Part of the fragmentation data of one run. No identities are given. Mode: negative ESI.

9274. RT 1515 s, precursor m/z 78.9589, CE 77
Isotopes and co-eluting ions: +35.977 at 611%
(52.476, 2),(60.993, 2),(62.964, 5),(64.080, 2),(70.165, 2),(78.959, 100)

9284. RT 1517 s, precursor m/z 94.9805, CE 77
(58.972, 13),(59.967, 3),(75.962, 5),(76.970, 100),(77.969, 5),(94.980, 48)

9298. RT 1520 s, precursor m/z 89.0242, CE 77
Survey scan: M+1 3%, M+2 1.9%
(50.506, 1),(68.133, 1),(71.014, 4),(87.009, 3),(89.024, 100)

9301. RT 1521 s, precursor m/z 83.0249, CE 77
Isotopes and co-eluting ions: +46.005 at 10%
(54.896, 27),(66.959, 68),(83.025, 100)

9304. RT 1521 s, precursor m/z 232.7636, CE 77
(68.000, 3),(78.959, 7),(92.066, 6),(132.868, 74),(134.865, 100)

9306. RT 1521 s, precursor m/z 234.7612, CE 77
(59.053, 4),(78.959, 13),(84.077, 5),(97.046, 5),(132.868, 18),(134.865, 100),(136.862, 56),(151.038, 5),(162.939, 5),(220.146, 8)

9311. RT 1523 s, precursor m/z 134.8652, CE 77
(90.904, 1),(90.933, 1),(90.971, 2),(94.993, 3),(134.865, 100)

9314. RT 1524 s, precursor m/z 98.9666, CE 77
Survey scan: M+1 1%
(60.993, 100),(65.015, 28),(72.993, 46),(80.963, 82)

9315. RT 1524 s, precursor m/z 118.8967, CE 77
(78.959, 100),(87.071, 11),(100.923, 59),(118.897, 49)

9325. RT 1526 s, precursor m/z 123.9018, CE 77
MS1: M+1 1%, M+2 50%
(87.925, 8),(92.067, 5),(123.902, 100)

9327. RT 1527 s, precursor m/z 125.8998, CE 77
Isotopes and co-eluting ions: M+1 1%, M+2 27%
(75.638, 4),(80.194, 3),(92.065, 4),(125.899, 100)

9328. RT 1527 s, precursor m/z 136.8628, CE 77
(78.959, 58),(84.945, 4),(92.929, 4),(112.123, 4),(112.893, 4),(136.863, 100)

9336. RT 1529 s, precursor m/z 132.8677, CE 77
(84.702, 1),(97.936, 1),(122.942, 1),(132.868, 100)

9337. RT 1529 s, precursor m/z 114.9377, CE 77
(96.927, 13),(114.938, 100)

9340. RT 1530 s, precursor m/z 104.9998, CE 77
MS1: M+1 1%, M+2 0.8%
(54.435, 92),(63.724, 100),(73.408, 74),(88.892, 79)

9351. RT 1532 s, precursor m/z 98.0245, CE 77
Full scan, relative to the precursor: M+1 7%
(60.993, 2),(78.959, 100),(79.957, 2)

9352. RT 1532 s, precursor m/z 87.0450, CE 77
(50.775, 28),(68.566, 28),(74.380, 27),(84.453, 32),(87.045, 100)

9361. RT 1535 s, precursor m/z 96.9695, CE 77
(77.970, 2),(78.959, 100),(79.957, 2),(96.969, 6)

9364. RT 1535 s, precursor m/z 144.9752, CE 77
(56.995, 14),(60.993, 6),(73.915, 3),(92.065, 3),(101.061, 100),(102.064, 5)

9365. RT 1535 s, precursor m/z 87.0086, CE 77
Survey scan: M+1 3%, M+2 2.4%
(57.952, 89),(79.512, 100)

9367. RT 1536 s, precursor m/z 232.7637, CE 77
(67.988, 4),(78.959, 7),(92.068, 8),(132.868, 74),(134.865, 100)

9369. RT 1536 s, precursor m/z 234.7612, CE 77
(61.934, 3),(75.035, 4),(78.959, 11),(85.936, 4),(92.067, 7),(132.867, 11),(134.865, 100),(136.863, 45),(150.109, 4),(166.050, 4),(216.916, 3),(218.998, 4),(220.146, 7)

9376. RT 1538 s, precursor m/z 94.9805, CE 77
(58.972, 14),(59.967, 4),(75.962, 6),(76.970, 100),(77.969, 5),(94.980, 47)

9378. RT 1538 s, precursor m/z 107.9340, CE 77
(61.043, 9),(65.014, 11),(67.030, 10),(71.039, 10),(101.961, 11),(107.934, 100)

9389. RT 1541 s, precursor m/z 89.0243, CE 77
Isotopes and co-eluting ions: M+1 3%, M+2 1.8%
(57.033, 1),(71.014, 3),(74.878, 1),(87.009, 2),(89.024, 100)

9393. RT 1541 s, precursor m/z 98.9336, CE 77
(60.993, 26),(72.993, 14),(78.959, 12),(80.963, 15),(98.934, 100)

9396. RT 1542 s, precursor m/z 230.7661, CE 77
(58.245, 3),(61.268, 3),(77.841, 3),(83.544, 3),(92.066, 8),(92.326, 3),(101.685, 3),(111.470, 3),(132.868, 100),(174.517, 3)

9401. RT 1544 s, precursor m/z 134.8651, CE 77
(76.970, 1),(87.976, 1),(90.933, 2),(90.971, 3),(94.993, 4),(134.865, 100)

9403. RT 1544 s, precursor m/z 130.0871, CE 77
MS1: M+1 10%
(62.300, 22),(106.887, 26),(127.564, 23),(130.087, 100)

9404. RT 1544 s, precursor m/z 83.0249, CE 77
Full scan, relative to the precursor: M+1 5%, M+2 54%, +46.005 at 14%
(65.014, 29),(65.998, 29),(66.959, 76),(83.025, 100)

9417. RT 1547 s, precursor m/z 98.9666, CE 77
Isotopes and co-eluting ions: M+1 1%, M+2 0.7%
(60.993, 98),(61.073, 37),(72.993, 63),(80.963, 100)

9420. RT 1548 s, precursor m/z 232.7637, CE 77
(52.910, 4),(69.005, 5),(78.959, 6),(92.068, 9),(94.993, 6),(97.009, 5),(129.973, 6),(132.867, 82),(134.865, 100)

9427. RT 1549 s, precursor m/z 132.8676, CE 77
(53.216, 1),(54.828, 1),(65.876, 1),(132.868, 100)

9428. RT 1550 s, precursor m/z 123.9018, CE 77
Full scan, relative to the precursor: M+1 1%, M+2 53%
(54.473, 2),(63.492, 2),(66.721, 2),(87.925, 8),(123.902, 100)

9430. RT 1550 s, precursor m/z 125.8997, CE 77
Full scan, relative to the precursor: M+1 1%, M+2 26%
(73.203, 3),(75.240, 3),(93.434, 3),(98.564, 3),(125.899, 100)

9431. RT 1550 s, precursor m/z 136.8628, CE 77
(50.060, 2),(53.922, 3),(76.095, 3),(78.959, 43),(92.069, 5),(136.863, 100)

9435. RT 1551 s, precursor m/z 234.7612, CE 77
(71.044, 5),(78.959, 12),(92.069, 10),(105.052, 6),(132.868, 13),(134.865, 100),(136.863, 54),(166.217, 6),(197.210, 5),(220.146, 13)

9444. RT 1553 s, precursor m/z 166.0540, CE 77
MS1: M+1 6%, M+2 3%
(79.957, 100),(80.965, 3),(166.054, 21)

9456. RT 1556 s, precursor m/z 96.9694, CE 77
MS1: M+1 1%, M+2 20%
(60.993, 2),(77.969, 3),(78.959, 100),(79.957, 3),(96.969, 6)

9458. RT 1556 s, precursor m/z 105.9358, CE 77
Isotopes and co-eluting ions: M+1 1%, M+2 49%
(52.099, 5),(63.962, 9),(79.173, 5),(105.936, 100)

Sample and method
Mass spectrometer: Thermo Q Exactive Orbitrap
Run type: pooled QC
Method: MS/MS negative mode
Sample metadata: chromatography: HILIC; SeQuant ZIC-pHILIC (150 x 4.2 mm, 5 um); material: Cultured cells
Project: Chemoresistant Cancer Cell Lines are Characterized by Migratory, Amino Acid Metabolism, Protein Catabolism and IFN1 Signalling Perturbations
Accession: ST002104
